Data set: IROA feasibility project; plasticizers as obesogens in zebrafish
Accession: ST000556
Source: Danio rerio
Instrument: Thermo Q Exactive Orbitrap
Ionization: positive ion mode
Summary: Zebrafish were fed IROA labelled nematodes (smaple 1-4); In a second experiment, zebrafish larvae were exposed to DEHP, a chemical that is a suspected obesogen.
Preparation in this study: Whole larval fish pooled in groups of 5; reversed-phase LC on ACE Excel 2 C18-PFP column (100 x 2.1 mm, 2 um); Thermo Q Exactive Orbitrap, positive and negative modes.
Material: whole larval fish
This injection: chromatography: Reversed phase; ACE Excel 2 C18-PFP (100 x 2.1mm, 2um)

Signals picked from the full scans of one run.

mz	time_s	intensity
141.978	30	8.1e4
130.017	31	3.8e4
98.984	33	2.2e5
138.986	33	8.2e4
167.977	33	7.4e4
140.982	33	4.9e4
121.072	33	4.2e4
97.008	33	2.8e5
198.001	33	1.7e5
152.997	33	1.2e5
138.034	33	1.2e5
174.984	33	1.2e5
106.008	33	9.0e4
166.029	33	7.2e4
201.992	33	6.7e4
171.034	33	5.9e4
124.019	33	5.2e4
222.960	33	4.3e4
161.049	34	1.4e5
184.969	34	8.6e4
116.976	34	8.6e4
199.029	34	7.8e4
134.003	34	6.2e4
119.040	34	5.8e4
247.942	34	4.0e4
225.996	34	3.6e4
134.987	34	2.5e5
88.981	34	6.8e4
84.035	34	6.2e4
207.985	34	1.2e5
93.023	34	6.5e4
215.993	34	2.6e5
179.990	34	9.3e4
156.974	34	3.9e4
74.032	35	1.2e5
117.990	35	1.0e5
164.040	35	4.4e4
231.970	35	1.9e5
92.043	35	1.5e5
118.035	35	1.1e5
